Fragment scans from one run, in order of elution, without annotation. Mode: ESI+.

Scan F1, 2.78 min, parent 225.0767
121.0529 5
152.0461 4
153.0459 6
154.0489 3
170.0590 6
179.0616 100
180.0634 15
196.0804 3
197.0718 6
207.0555 54
208.0587 9

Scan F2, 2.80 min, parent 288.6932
70.0640 7
86.0992 6
93.0445 3
95.0638 7
100.0219 4
110.0719 100
111.0760 15
116.0745 12
117.9800 4
138.0710 3
145.0396 4
147.0808 3
155.0935 4
156.1046 4
160.0795 5
166.0616 4
178.1330 73
179.1480 4
183.1452 4
202.1149 5
206.1278 4
223.0746 3
223.1563 42
224.1501 4
233.1427 6
234.1213 3
251.1474 9
263.1511 3

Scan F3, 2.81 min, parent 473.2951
70.0640 5
116.0839 4
120.0823 19
124.1155 5
133.0325 4
155.0949 6
211.1483 7
215.1403 4
217.1343 28
218.1294 9
229.1554 100
235.1331 4
245.1324 9
246.0667 6
247.0531 5
248.0573 6
263.1373 4
266.1166 5
268.1480 5
275.0809 4
304.1975 7
319.1399 4
331.1730 4
359.1494 4
376.2224 9
400.1555 4
416.7203 4
470.0872 4

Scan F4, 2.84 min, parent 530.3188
70.0669 4
120.0830 4
127.0880 17
155.0824 31
183.1524 4
217.1350 8
229.1570 100
230.1593 9
245.1299 5
284.1418 6
286.1782 4
302.1504 6
383.2309 7

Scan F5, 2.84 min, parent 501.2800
70.0659 9
86.0992 8
120.0807 7
127.0856 8
133.0615 12
136.0788 29
155.0824 31
183.1495 22
184.0804 9
204.1388 7
211.1372 8
213.0880 39
217.1336 27
229.1004 22
230.1166 100
233.1308 23
240.1733 14
245.1279 19
252.1359 11
253.1440 10
261.1277 25
290.1490 8
301.2013 10
329.1878 7
337.2219 40
371.2075 9
387.2224 9
467.2586 12

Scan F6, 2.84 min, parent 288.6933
70.0661 11
83.0639 5
86.0933 6
93.0453 9
95.0645 9
107.0511 4
110.0718 100
111.0735 7
116.0717 22
135.0693 5
139.0764 5
146.0596 5
151.1201 4
161.1134 5
166.0617 6
173.0831 5
177.9741 6
178.1334 72
179.1343 13
181.1152 8
185.0912 7
206.1345 10
223.1581 59
224.1608 17
234.1275 7
251.1526 17
271.1834 4
286.1743 6

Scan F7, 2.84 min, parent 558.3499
70.0645 8
171.1509 4
199.1427 5
263.1401 100
264.1440 9
360.1913 100
361.1953 14

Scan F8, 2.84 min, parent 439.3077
70.0635 19
86.0956 9
116.0716 7
117.0777 7
129.1051 12
167.1147 6
183.1476 19
188.0687 7
195.1098 6
200.1353 6
211.1442 38
212.0755 7
213.1257 8
217.1368 10
218.1424 10
226.1559 22
229.1554 100
231.0945 6
245.1282 7
279.1368 12
318.1911 9
326.2081 62
327.2122 7
343.2045 6
389.2235 6
408.1899 7
413.1369 7
423.4744 8

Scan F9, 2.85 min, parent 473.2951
70.0640 9
86.0992 4
104.0521 4
120.0801 12
127.0798 4
159.0835 6
183.1539 13
184.1040 5
191.0876 6
197.1260 3
217.1346 54
219.1320 5
229.1577 100
230.1693 6
245.1396 9
246.1138 4
247.0490 17
248.0408 6
263.1379 4
278.1127 4
302.1523 4
304.1753 4
340.0942 3
355.1022 3
365.1901 4
376.2296 6
376.9770 4

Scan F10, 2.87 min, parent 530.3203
120.0833 3
127.0890 23
155.0833 23
183.1526 4
217.1355 6
229.1580 100
230.1584 12
274.1585 4
284.1431 6
302.1491 4
376.2253 3

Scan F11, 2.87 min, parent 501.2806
70.0689 23
115.0903 7
127.0889 9
136.0805 22
155.0814 50
183.1505 28
204.1396 20
213.0865 28
217.1345 25
230.1160 100
231.1171 17
233.1288 39
238.1133 7
240.1651 6
245.1334 25
252.1367 28
253.1360 10
261.1296 27
302.1802 7
329.1791 6
337.2234 71
338.2208 7
365.2149 13
387.2055 19
390.1819 7
399.1986 8
408.2017 8
415.1957 7

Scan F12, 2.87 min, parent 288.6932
70.0664 6
71.0705 4
85.0850 3
86.0992 3
95.0620 3
107.0708 3
110.0738 100
111.0712 4
116.0765 11
117.0749 4
118.0770 4
139.0764 4
155.0869 4
166.1109 3
178.1371 39
179.1460 7
180.1301 4
202.1080 5
206.1336 10
221.1515 5
223.1566 54
224.1594 11
228.1390 4
251.1528 14
267.1678 3
286.1854 4

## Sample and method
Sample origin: Pseudomonas aeruginosa
Instrument: microTOF LC
Preparation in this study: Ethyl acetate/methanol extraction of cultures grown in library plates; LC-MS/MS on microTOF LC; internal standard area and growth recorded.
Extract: ethyl acetate/methanol
Strain: PA14
Genotype: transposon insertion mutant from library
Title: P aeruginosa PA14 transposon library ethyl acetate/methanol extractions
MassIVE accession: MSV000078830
